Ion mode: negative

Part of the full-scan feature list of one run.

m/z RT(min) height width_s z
175.062 3.59 6.4e0 7 -
901.238 3.60 1.3e1 4 -
611.153 3.61 9.1e0 5 -
479.049 3.63 1.3e1 3 -
190.921 3.63 9.1e0 4 -
494.111 3.63 7.8e0 4 -
452.051 3.63 6.1e0 4 -
206.970 3.65 1.7e1 5 -
263.867 3.65 4.1e0 5 -
123.898 3.65 4.1e0 6 -
173.868 3.66 8.1e0 8 -
1536.467 3.66 7.1e0 4 -
174.869 3.68 4.1e0 7 -
581.173 3.69 3.1e1 4 -
146.934 3.69 1.1e1 5 -
112.985 3.69 6.1e0 5 -
684.249 3.70 3.4e1 4 -
436.038 3.70 3.3e1 4 -
1697.559 3.70 8.1e0 3 -
134.985 3.70 7.9e0 3 -
102.946 3.71 2.4e1 4 -
437.030 3.72 6.4e0 6 -
555.022 3.73 1.2e1 4 -
145.922 3.73 4.1e0 3 -
795.167 3.74 6.9e0 3 -
101.022 3.75 2.4e1 3 -
113.022 3.77 1.4e1 2 -
421.028 3.77 8.6e0 6 -
784.136 3.78 2.0e1 6 -
103.916 3.78 5.6e0 4 -
833.046 3.79 2.4e1 3 -
923.029 3.80 3.8e1 2 -
476.027 3.80 2.6e1 3 -
152.896 3.80 2.5e1 3 -
584.967 3.80 1.4e1 5 -
504.985 3.81 3.7e1 3 -
909.083 3.81 2.8e1 4 -
259.011 3.81 1.6e1 2 -
536.994 3.83 3.2e1 4 -
784.113 3.83 2.2e1 4 -
796.184 3.84 3.7e1 3 -
116.927 3.84 3.6e1 54 -
484.030 3.84 3.6e1 4 -
990.195 3.84 2.6e1 3 -
733.254 3.84 1.4e1 5 -
914.136 3.84 1.3e1 6 -
400.100 3.85 3.4e1 2 -
206.967 3.85 1.0e1 2 -
427.102 3.86 3.6e1 3 -
305.964 3.86 2.6e1 4 -
503.149 3.87 1.0e1 4 -
581.179 3.88 3.3e1 4 -
134.989 3.88 1.1e1 5 -
145.931 3.89 6.1e0 4 -
115.918 3.90 1.2e1 7 -
956.103 3.92 3.7e1 3 -
547.016 3.92 3.5e1 3 -
879.168 3.92 3.3e1 3 -
573.979 3.92 3.1e1 2 -
152.892 3.92 2.0e1 4 -
557.011 3.93 3.2e1 3 -
577.962 3.93 2.5e1 3 -
532.977 3.93 2.2e1 5 -
878.157 3.94 1.0e1 4 -
580.960 3.94 7.1e0 3 -
650.081 3.96 3.9e1 3 -
739.201 3.97 2.7e1 2 -
917.242 3.97 2.8e1 5 -
474.001 3.98 3.5e1 4 -
427.084 3.98 3.0e1 6 -
1234.242 3.98 2.1e1 3 -
379.004 3.98 1.0e1 4 -
134.987 3.98 5.1e0 5 -
856.129 3.99 3.7e1 3 -
473.075 3.99 1.7e1 4 -
121.027 3.99 1.4e1 2 -
876.129 3.99 7.0e0 4 -
779.152 4.00 2.6e1 3 -
845.090 4.00 2.1e1 3 -
183.013 4.00 1.8e1 5 -
178.978 4.00 8.1e0 5 -
717.232 4.03 2.6e1 5 -
796.274 4.03 7.1e0 5 -
118.992 4.03 5.1e0 7 -
510.043 4.03 1.9e1 3 -
390.117 4.04 3.4e1 4 -
467.998 4.04 1.6e1 4 -
611.124 4.04 1.3e1 3 -
165.055 4.04 6.1e0 3 -
879.305 4.05 2.1e1 6 1
102.949 4.05 2.0e1 3 -
406.025 4.05 6.5e0 4 -
447.050 4.07 2.2e1 3 -
134.986 4.09 1.0e1 5 -
747.230 4.10 3.5e1 7 -
183.008 4.10 1.4e1 3 -
206.973 4.10 1.3e1 5 -
757.182 4.11 2.0e1 4 -
585.204 4.11 8.1e0 4 -
623.186 4.12 7.1e0 5 -
535.157 4.13 1.8e1 4 -
581.158 4.13 1.3e1 4 -
160.895 4.14 3.0e0 5 -
1343.322 4.15 2.9e1 3 -
695.222 4.15 8.1e0 5 -
1394.297 4.15 6.1e0 3 -
667.177 4.16 2.8e1 3 -
657.650 4.16 1.2e1 4 -
115.922 4.16 7.6e0 5 -
657.160 4.17 2.1e1 4 -
593.152 4.17 1.1e1 3 -
567.120 4.18 1.2e1 3 -
1360.313 4.18 9.9e0 4 -
180.893 4.19 4.1e0 6 -
183.013 4.20 1.8e1 7 -
534.159 4.20 1.6e1 4 -
206.969 4.20 1.1e1 7 -
178.972 4.20 9.9e0 5 -
769.195 4.21 3.7e1 2 -
552.167 4.21 1.5e1 5 -
159.888 4.21 5.1e0 6 -
162.984 4.22 1.5e1 7 -
134.988 4.22 9.5e0 6 -
115.916 4.22 7.8e0 5 -
121.024 4.22 5.1e0 4 -
438.174 4.23 3.8e1 3 -
901.259 4.23 2.3e1 3 -
739.201 4.23 9.1e0 4 -
747.234 4.24 1.7e1 5 -
173.870 4.25 9.3e0 10 -
1188.300 4.26 1.5e1 3 -
969.169 4.27 3.5e1 3 -
647.075 4.27 3.3e1 4 -
112.982 4.27 7.1e0 5 -
501.991 4.28 6.1e0 2 -
161.044 4.29 3.6e1 4 -
916.258 4.29 3.3e1 4 -
611.136 4.29 2.3e1 2 -
236.117 4.29 1.4e1 3 -
101.023 4.30 3.6e1 3 -
409.997 4.30 1.3e1 5 -
103.919 4.30 9.1e0 5 -
567.144 4.30 6.1e0 3 -
663.171 4.31 1.2e1 3 -
146.932 4.31 1.0e1 6 -
267.088 4.33 2.3e1 3 -
871.322 4.34 6.1e0 4 -
901.252 4.35 1.7e1 3 -
100.927 4.36 7.1e0 7 -
740.202 4.36 3.0e1 4 -
863.241 4.37 9.1e0 5 -
999.304 4.37 5.1e0 5 -
943.325 4.38 2.4e1 4 -
101.024 4.38 1.8e1 4 -
592.160 4.38 1.6e1 3 -
183.015 4.38 1.2e1 7 -
386.188 4.39 3.9e1 3 -
473.146 4.39 1.9e1 3 -
119.035 4.40 1.4e1 3 -
959.327 4.40 1.2e1 4 -
841.204 4.40 4.1e0 4 -
117.925 4.41 7.1e0 6 -
229.014 4.41 5.1e0 4 -
116.925 4.41 3.7e1 4 -
161.040 4.41 1.2e1 5 -
518.161 4.42 1.8e1 4 -
500.992 4.42 1.7e1 4 -
723.185 4.42 7.7e0 6 -
103.917 4.43 1.2e1 3 -
419.129 4.44 3.9e1 3 -
581.180 4.44 2.0e1 5 -
162.978 4.47 1.4e1 8 -
193.051 4.47 1.1e1 3 -
134.986 4.48 7.1e0 4 -
173.868 4.48 5.1e0 3 -
548.978 4.52 1.3e1 4 -
385.146 4.52 2.1e1 4 -
115.921 4.52 1.1e1 5 -
545.045 4.53 1.8e1 4 -
226.871 4.53 1.8e1 4 -
469.068 4.53 1.5e1 4 -
950.072 4.53 9.1e0 3 -
1009.976 4.53 4.1e0 5 -
611.181 4.55 3.3e1 3 -
562.977 4.55 1.5e1 3 -
581.180 4.57 3.1e1 3 -
511.052 4.57 2.9e1 5 -
473.142 4.57 2.8e1 4 -
565.052 4.57 7.1e0 4 -
162.976 4.58 1.1e1 7 -
697.207 4.58 9.3e0 4 -
103.920 4.59 1.0e1 6 -
640.147 4.60 4.0e1 3 -
861.291 4.60 1.8e1 4 -
723.227 4.60 1.0e1 3 -
755.223 4.60 9.1e0 5 -
971.325 4.60 5.1e0 5 -
722.057 4.61 1.5e1 3 -
648.072 4.61 1.1e1 4 -
645.133 4.62 3.4e1 3 -
